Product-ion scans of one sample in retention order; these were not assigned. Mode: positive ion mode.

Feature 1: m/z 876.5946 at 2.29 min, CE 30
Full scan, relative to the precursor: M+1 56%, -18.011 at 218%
Mz:92.1037 | rel:51
Mz:121.0387 | rel:11
Mz:130.1373 | rel:11
Mz:184.0731 | rel:100
Mz:187.1249 | rel:12
Mz:265.2267 | rel:11
Mz:267.7720 | rel:12

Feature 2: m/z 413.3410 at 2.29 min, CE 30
Mz:59.0611 | rel:100
Mz:92.1045 | rel:30
Mz:95.0908 | rel:28
Mz:173.0400 | rel:37
Mz:191.1059 | rel:36
Mz:304.2538 | rel:40
Mz:413.3438 | rel:40

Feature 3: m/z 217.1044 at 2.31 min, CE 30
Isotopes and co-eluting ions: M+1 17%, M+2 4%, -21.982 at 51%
Mz:58.9105 | rel:5
Mz:70.0956 | rel:7
Mz:75.9676 | rel:5
Mz:78.9075 | rel:6
Mz:79.9377 | rel:6
Mz:92.1022 | rel:6
Mz:111.0205 | rel:5
Mz:114.0917 | rel:9
Mz:152.9389 | rel:6
Mz:217.1048 | rel:100

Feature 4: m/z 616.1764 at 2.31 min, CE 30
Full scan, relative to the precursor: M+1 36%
Mz:63.0105 | rel:55
Mz:65.8911 | rel:61
Mz:69.9491 | rel:65
Mz:85.1021 | rel:72
Mz:92.1053 | rel:93
Mz:110.9017 | rel:70
Mz:250.1644 | rel:79
Mz:287.2879 | rel:71
Mz:370.7079 | rel:79
Mz:371.6575 | rel:81
Mz:423.1431 | rel:83
Mz:437.3062 | rel:74
Mz:510.5415 | rel:85
Mz:557.1588 | rel:100

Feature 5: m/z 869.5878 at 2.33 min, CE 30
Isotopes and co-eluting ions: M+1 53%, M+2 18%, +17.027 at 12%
Mz:92.1024 | rel:100
Mz:110.1018 | rel:49
Mz:169.0228 | rel:46
Mz:247.0492 | rel:55
Mz:382.1838 | rel:57
Mz:410.4395 | rel:55
Mz:505.6896 | rel:45
Mz:752.6746 | rel:55

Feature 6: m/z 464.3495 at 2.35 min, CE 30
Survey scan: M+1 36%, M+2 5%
Mz:59.0612 | rel:6
Mz:92.1011 | rel:12
Mz:411.3312 | rel:5
Mz:423.3232 | rel:100

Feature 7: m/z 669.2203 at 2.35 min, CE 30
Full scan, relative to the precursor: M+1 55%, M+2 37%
Mz:57.9541 | rel:14
Mz:59.0612 | rel:100
Mz:70.9866 | rel:17
Mz:92.1036 | rel:68
Mz:145.8908 | rel:22
Mz:188.8330 | rel:20
Mz:218.9020 | rel:18
Mz:234.8209 | rel:20
Mz:332.3094 | rel:18

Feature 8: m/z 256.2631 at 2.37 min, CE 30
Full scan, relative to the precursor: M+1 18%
Mz:88.0766 | rel:7
Mz:102.0913 | rel:6
Mz:111.1197 | rel:5
Mz:256.2627 | rel:100

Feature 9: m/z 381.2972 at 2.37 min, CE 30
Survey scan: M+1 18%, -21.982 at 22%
Mz:92.1029 | rel:100
Mz:92.1083 | rel:20
Mz:166.8989 | rel:19
Mz:350.0675 | rel:23
Mz:381.2971 | rel:82

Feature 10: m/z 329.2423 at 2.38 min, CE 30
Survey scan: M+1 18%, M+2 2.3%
Mz:53.0804 | rel:44
Mz:59.0612 | rel:71
Mz:83.0280 | rel:53
Mz:92.1031 | rel:100
Mz:196.0922 | rel:48
Mz:329.2419 | rel:100

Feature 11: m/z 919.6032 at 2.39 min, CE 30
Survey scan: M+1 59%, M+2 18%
Mz:89.1166 | rel:31
Mz:92.1021 | rel:100
Mz:161.0473 | rel:38
Mz:204.1916 | rel:35
Mz:696.3137 | rel:43
Mz:766.9704 | rel:40
Mz:782.5463 | rel:46

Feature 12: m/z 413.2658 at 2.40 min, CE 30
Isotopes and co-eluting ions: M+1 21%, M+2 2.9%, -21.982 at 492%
Mz:59.0612 | rel:100
Mz:92.1010 | rel:41
Mz:189.0133 | rel:32
Mz:312.2195 | rel:33
Mz:413.2650 | rel:56

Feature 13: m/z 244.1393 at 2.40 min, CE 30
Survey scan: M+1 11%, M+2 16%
Mz:57.0025 | rel:2
Mz:92.1026 | rel:6
Mz:101.0087 | rel:28
Mz:101.9500 | rel:5
Mz:104.0418 | rel:3
Mz:119.0191 | rel:100
Mz:124.0247 | rel:6
Mz:137.0293 | rel:21
Mz:142.0348 | rel:60
Mz:143.0551 | rel:4
Mz:160.0454 | rel:11
Mz:161.0657 | rel:86
Mz:179.0396 | rel:3
Mz:179.0762 | rel:47
Mz:179.9575 | rel:3
Mz:184.0821 | rel:4
Mz:203.1134 | rel:4

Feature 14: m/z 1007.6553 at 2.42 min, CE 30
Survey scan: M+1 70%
Mz:80.0692 | rel:76
Mz:120.9806 | rel:86
Mz:200.8175 | rel:99
Mz:221.9905 | rel:89
Mz:329.1056 | rel:100

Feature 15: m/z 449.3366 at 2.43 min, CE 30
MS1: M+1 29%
Mz:59.0612 | rel:100

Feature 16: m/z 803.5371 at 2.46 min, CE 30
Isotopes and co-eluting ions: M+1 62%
Mz:69.0853 | rel:11
Mz:74.0488 | rel:13
Mz:92.1008 | rel:41
Mz:183.0564 | rel:13
Mz:184.0730 | rel:71
Mz:185.0771 | rel:21
Mz:301.1403 | rel:20
Mz:330.9757 | rel:13
Mz:398.6837 | rel:15
Mz:413.2658 | rel:100
Mz:529.0993 | rel:15
Mz:640.8479 | rel:16
Mz:666.0889 | rel:14

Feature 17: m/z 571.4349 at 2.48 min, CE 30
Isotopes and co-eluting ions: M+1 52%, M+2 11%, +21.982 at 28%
Mz:59.0613 | rel:14
Mz:92.1034 | rel:33
Mz:98.1038 | rel:7
Mz:134.0223 | rel:8
Mz:150.0829 | rel:7
Mz:213.8319 | rel:9
Mz:220.1424 | rel:8
Mz:383.3299 | rel:100

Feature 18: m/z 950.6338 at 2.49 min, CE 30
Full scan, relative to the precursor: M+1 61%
Mz:203.1067 | rel:7
Mz:259.1690 | rel:100
Mz:259.1969 | rel:4
Mz:267.1217 | rel:2
Mz:415.1735 | rel:3
Mz:471.2414 | rel:2
Mz:705.4525 | rel:2

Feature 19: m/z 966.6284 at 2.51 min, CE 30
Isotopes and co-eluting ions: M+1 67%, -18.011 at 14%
Mz:92.1002 | rel:96
Mz:92.1061 | rel:100
Mz:134.1752 | rel:45
Mz:237.1124 | rel:95
Mz:293.1747 | rel:61
Mz:372.0110 | rel:49
Mz:616.8027 | rel:48
Mz:691.3237 | rel:52
Mz:894.5565 | rel:55

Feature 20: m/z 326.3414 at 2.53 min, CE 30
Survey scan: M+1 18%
Mz:142.8241 | rel:10
Mz:285.2982 | rel:15
Mz:326.3409 | rel:100

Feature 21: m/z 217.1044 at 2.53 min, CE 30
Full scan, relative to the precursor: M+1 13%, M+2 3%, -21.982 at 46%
Mz:92.1017 | rel:13
Mz:102.9330 | rel:4
Mz:111.0440 | rel:5
Mz:165.8218 | rel:4
Mz:217.1047 | rel:100

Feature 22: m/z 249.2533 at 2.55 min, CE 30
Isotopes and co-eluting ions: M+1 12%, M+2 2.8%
Mz:92.0997 | rel:17
Mz:92.1051 | rel:21
Mz:118.1227 | rel:37
Mz:132.1382 | rel:100

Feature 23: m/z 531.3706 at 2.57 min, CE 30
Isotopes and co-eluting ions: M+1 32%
Mz:59.0613 | rel:100
Mz:92.1054 | rel:13
Mz:226.9463 | rel:8
Mz:342.2783 | rel:6
Mz:522.5673 | rel:6

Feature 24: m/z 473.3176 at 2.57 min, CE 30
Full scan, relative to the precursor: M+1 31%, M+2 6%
Mz:50.9848 | rel:11
Mz:59.0613 | rel:100
Mz:92.1011 | rel:30
Mz:305.1291 | rel:36
Mz:318.6824 | rel:18
Mz:361.1915 | rel:97
Mz:413.2658 | rel:22

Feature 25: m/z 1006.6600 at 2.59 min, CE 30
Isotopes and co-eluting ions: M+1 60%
Mz:83.0498 | rel:29
Mz:92.1011 | rel:64
Mz:92.1063 | rel:27
Mz:107.0494 | rel:28
Mz:149.0601 | rel:36
Mz:163.1119 | rel:31
Mz:219.1737 | rel:74
Mz:294.2726 | rel:27
Mz:321.1325 | rel:97
Mz:377.1947 | rel:100
Mz:415.1737 | rel:72
Mz:439.6806 | rel:26
Mz:462.5342 | rel:25
Mz:471.2369 | rel:30
Mz:487.1933 | rel:71
Mz:563.2238 | rel:33
Mz:619.2841 | rel:41
Mz:635.2479 | rel:39
Mz:759.3389 | rel:30
Mz:775.3796 | rel:34
Mz:850.0141 | rel:30

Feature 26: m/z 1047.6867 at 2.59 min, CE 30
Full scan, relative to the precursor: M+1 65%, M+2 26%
Mz:86.1020 | rel:51
Mz:92.1014 | rel:100
Mz:92.1062 | rel:66
Mz:110.9895 | rel:60
Mz:206.1028 | rel:57
Mz:297.2135 | rel:67
Mz:321.2287 | rel:71

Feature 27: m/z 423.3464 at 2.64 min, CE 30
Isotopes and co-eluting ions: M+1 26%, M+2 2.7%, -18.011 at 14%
Mz:59.0612 | rel:100
Mz:71.0862 | rel:64
Mz:93.8647 | rel:51
Mz:209.0613 | rel:51
Mz:255.8206 | rel:51
Mz:260.2145 | rel:48

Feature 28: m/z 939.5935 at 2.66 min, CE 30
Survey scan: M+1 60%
Mz:82.0550 | rel:4
Mz:90.0178 | rel:4
Mz:102.0433 | rel:4
Mz:230.7350 | rel:5
Mz:381.2306 | rel:5
Mz:512.5087 | rel:5
Mz:921.5674 | rel:6
Mz:939.5929 | rel:100

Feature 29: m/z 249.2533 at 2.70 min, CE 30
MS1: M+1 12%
Mz:118.1230 | rel:45
Mz:132.1383 | rel:100
Mz:147.8851 | rel:6

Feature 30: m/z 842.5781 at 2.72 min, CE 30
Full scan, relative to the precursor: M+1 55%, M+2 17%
Mz:59.0613 | rel:100
Mz:76.0590 | rel:6
Mz:92.1056 | rel:22
Mz:184.0738 | rel:14
Mz:339.2903 | rel:8
Mz:401.4113 | rel:7
Mz:462.8913 | rel:6

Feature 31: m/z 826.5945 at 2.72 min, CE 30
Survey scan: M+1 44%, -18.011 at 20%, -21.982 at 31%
Mz:73.8927 | rel:3
Mz:86.0969 | rel:8
Mz:92.1036 | rel:7
Mz:97.9080 | rel:4
Mz:184.0733 | rel:100
Mz:314.8292 | rel:4
Mz:761.7402 | rel:4

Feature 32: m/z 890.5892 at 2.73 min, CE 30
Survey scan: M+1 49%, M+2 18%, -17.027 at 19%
Mz:79.0544 | rel:47
Mz:108.0868 | rel:69
Mz:196.9475 | rel:75
Mz:389.3044 | rel:100
Mz:524.3521 | rel:58
Mz:741.8624 | rel:58

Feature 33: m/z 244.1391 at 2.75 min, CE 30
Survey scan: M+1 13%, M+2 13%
Mz:101.0087 | rel:27
Mz:101.9501 | rel:6
Mz:111.9780 | rel:5
Mz:119.0192 | rel:100
Mz:124.0246 | rel:8
Mz:128.1510 | rel:6
Mz:137.0298 | rel:23
Mz:142.0348 | rel:58
Mz:160.0451 | rel:10
Mz:161.0658 | rel:92
Mz:179.0762 | rel:44
Mz:184.0822 | rel:7
Mz:192.9801 | rel:5

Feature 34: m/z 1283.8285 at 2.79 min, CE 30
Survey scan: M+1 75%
Mz:167.8042 | rel:68
Mz:259.9945 | rel:89
Mz:446.7961 | rel:77
Mz:658.3591 | rel:100
Mz:1040.9326 | rel:94
Mz:1049.0378 | rel:84

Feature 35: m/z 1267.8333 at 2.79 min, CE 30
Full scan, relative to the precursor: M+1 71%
Mz:209.9126 | rel:75
Mz:551.4050 | rel:78
Mz:742.2136 | rel:100
Mz:835.5181 | rel:83

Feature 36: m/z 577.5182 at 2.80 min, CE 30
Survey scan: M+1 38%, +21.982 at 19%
Mz:59.0612 | rel:85
Mz:63.1099 | rel:27
Mz:92.1055 | rel:100
Mz:128.6264 | rel:34
Mz:402.5327 | rel:33

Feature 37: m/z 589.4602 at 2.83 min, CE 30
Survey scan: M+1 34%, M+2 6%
Mz:59.0612 | rel:100
Mz:72.9988 | rel:6
Mz:92.1038 | rel:36
Mz:106.9507 | rel:6
Mz:294.0872 | rel:6
Mz:436.6880 | rel:6
Mz:586.8350 | rel:6

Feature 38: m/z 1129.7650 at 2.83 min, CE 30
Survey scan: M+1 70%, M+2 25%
Mz:81.9023 | rel:36
Mz:92.1024 | rel:100
Mz:110.9414 | rel:42
Mz:191.0050 | rel:56
Mz:223.7641 | rel:44
Mz:236.2394 | rel:47
Mz:332.9099 | rel:45
Mz:344.6863 | rel:40
Mz:397.4146 | rel:47
Mz:805.5156 | rel:48
Mz:854.5109 | rel:50

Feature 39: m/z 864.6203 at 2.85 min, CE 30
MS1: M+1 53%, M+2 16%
Mz:86.0968 | rel:5
Mz:92.1040 | rel:5
Mz:95.0859 | rel:3
Mz:184.0731 | rel:100
Mz:393.3344 | rel:3
Mz:679.5656 | rel:2

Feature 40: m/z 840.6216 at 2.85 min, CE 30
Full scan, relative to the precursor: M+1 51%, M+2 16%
Mz:86.0969 | rel:5
Mz:92.1025 | rel:3
Mz:125.0002 | rel:2
Mz:184.0732 | rel:100
Mz:655.5540 | rel:4

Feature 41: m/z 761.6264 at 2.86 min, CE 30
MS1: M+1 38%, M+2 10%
Mz:56.2872 | rel:3
Mz:60.8319 | rel:4
Mz:66.1286 | rel:3
Mz:72.3224 | rel:4
Mz:86.0968 | rel:6
Mz:92.1027 | rel:13
Mz:104.3681 | rel:3
Mz:184.0731 | rel:100
Mz:216.4603 | rel:4
Mz:271.5629 | rel:4

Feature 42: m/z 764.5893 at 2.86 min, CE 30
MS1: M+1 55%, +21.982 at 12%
Mz:67.0550 | rel:4
Mz:79.0552 | rel:3
Mz:81.0705 | rel:4
Mz:86.0971 | rel:7
Mz:93.0704 | rel:3
Mz:95.0861 | rel:4
Mz:121.1008 | rel:3
Mz:184.0732 | rel:100
Mz:337.2747 | rel:4
Mz:524.5177 | rel:3
Mz:623.5009 | rel:7
Mz:646.6267 | rel:3
Mz:733.4069 | rel:3
Mz:746.2074 | rel:3

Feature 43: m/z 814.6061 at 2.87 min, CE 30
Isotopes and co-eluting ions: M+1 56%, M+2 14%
Mz:71.0862 | rel:2
Mz:83.0859 | rel:2
Mz:85.1016 | rel:2
Mz:86.0970 | rel:6
Mz:92.1053 | rel:6
Mz:93.0704 | rel:3
Mz:95.0860 | rel:3
Mz:109.1010 | rel:2
Mz:184.0731 | rel:100
Mz:629.5469 | rel:10

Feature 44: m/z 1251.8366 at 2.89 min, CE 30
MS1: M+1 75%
Mz:92.1037 | rel:100
Mz:150.1624 | rel:21
Mz:502.3220 | rel:30
Mz:1108.8022 | rel:23
Mz:1236.9030 | rel:33

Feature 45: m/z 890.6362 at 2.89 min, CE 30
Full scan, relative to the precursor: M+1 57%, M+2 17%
Mz:67.0543 | rel:2
Mz:71.0054 | rel:2
Mz:86.0969 | rel:12
Mz:92.1000 | rel:6
Mz:92.1060 | rel:6
Mz:92.9892 | rel:3
Mz:125.0001 | rel:3
Mz:184.0731 | rel:100
Mz:433.4049 | rel:3
Mz:845.5373 | rel:3

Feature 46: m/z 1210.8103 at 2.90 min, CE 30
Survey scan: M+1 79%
Mz:92.1024 | rel:7
Mz:203.1063 | rel:12
Mz:217.1590 | rel:3
Mz:219.1742 | rel:4
Mz:259.1405 | rel:3
Mz:259.1688 | rel:100
Mz:259.1973 | rel:3
Mz:260.1756 | rel:2
Mz:514.1638 | rel:2
Mz:687.6286 | rel:2
Mz:1070.3268 | rel:2

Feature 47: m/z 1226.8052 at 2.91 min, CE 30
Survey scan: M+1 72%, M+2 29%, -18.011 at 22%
Mz:92.1000 | rel:61
Mz:92.1061 | rel:55
Mz:126.0921 | rel:29
Mz:209.1172 | rel:45
Mz:219.1725 | rel:47
Mz:237.1115 | rel:100
Mz:293.1743 | rel:72
Mz:397.4160 | rel:28

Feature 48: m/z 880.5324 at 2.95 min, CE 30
Mz:92.1039 | rel:100
Mz:134.9861 | rel:33
Mz:147.9095 | rel:29
Mz:278.0138 | rel:29
Mz:461.0231 | rel:32
Mz:470.3121 | rel:29

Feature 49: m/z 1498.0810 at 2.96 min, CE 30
Mz:153.1638 | rel:12
Mz:161.1533 | rel:13
Mz:184.0739 | rel:100
Mz:193.1285 | rel:12
Mz:768.5821 | rel:15
Mz:1203.7786 | rel:17
Mz:1438.0281 | rel:15

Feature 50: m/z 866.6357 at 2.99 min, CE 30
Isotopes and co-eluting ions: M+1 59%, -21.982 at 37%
Mz:72.0121 | rel:3
Mz:86.0968 | rel:5
Mz:92.0997 | rel:6
Mz:92.1050 | rel:9
Mz:125.0008 | rel:3
Mz:184.0733 | rel:100
Mz:310.2383 | rel:4
Mz:382.6744 | rel:3
Mz:439.1321 | rel:3
Mz:774.6439 | rel:3

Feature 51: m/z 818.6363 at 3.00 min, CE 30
Mz:86.0970 | rel:6
Mz:124.9999 | rel:2
Mz:184.0732 | rel:100

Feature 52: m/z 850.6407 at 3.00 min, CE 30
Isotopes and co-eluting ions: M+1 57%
Mz:86.0969 | rel:5
Mz:92.1007 | rel:3
Mz:92.1064 | rel:2
Mz:125.0002 | rel:2
Mz:184.0732 | rel:100
Mz:612.7551 | rel:3

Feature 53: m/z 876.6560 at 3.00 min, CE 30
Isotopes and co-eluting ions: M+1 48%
Mz:73.9904 | rel:5
Mz:86.0973 | rel:10
Mz:92.1028 | rel:7
Mz:184.0733 | rel:100
Mz:300.0138 | rel:8
Mz:490.3710 | rel:8

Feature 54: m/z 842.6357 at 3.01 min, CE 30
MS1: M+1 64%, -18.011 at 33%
Mz:86.0972 | rel:8
Mz:92.1054 | rel:7
Mz:146.9809 | rel:5
Mz:184.0731 | rel:100
Mz:501.6138 | rel:3
Mz:504.3426 | rel:4
Mz:574.3948 | rel:4
Mz:789.2603 | rel:4

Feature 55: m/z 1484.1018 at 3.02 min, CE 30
Mz:184.0728 | rel:100
Mz:665.4871 | rel:13
Mz:1023.4129 | rel:14
Mz:1279.4631 | rel:16
Mz:1459.7102 | rel:15

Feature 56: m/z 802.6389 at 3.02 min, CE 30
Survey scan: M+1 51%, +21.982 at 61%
Mz:92.1000 | rel:20
Mz:92.1062 | rel:26
Mz:153.9471 | rel:9
Mz:184.0732 | rel:100
Mz:620.4950 | rel:9

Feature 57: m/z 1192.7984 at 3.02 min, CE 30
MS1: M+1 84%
Mz:92.1012 | rel:9
Mz:92.1059 | rel:6
Mz:175.8548 | rel:5
Mz:178.8744 | rel:6
Mz:196.9886 | rel:6
Mz:202.9751 | rel:6
Mz:203.1066 | rel:13
Mz:259.1689 | rel:100
Mz:461.3370 | rel:6
Mz:636.4646 | rel:7
Mz:726.2411 | rel:5

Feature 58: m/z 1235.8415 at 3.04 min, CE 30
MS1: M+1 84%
Mz:92.1022 | rel:100
Mz:167.9124 | rel:28
Mz:389.2235 | rel:29
Mz:565.9810 | rel:36
Mz:868.3560 | rel:30
Mz:887.6479 | rel:30
Mz:953.9554 | rel:33

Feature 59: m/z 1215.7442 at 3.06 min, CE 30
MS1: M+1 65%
Mz:86.0424 | rel:47
Mz:92.1046 | rel:100
Mz:221.9822 | rel:60
Mz:254.0593 | rel:50
Mz:500.7863 | rel:57

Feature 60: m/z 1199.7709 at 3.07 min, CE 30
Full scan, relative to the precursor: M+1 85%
Mz:225.7967 | rel:26
Mz:333.8199 | rel:25
Mz:437.4293 | rel:31
Mz:455.5392 | rel:28
Mz:466.9741 | rel:32
Mz:1199.7589 | rel:100

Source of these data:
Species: Homo sapiens
Instrument: Thermo Q Exactive Orbitrap
Study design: Human CD34+ derived erythroid cells were CRISPR edited to delete GLUT1 (SLC2A1) or given a non-targeting guide, then differentiated into reticulocytes. Metabolomics and lipidomics were run to find metabolic changes from GLUT1 absence.
Material: cultured CD34+-derived reticulocytes
Method: lipidomics, positive mode
Extract: MeOH:MeCN:H2O (5:3:2)
Project: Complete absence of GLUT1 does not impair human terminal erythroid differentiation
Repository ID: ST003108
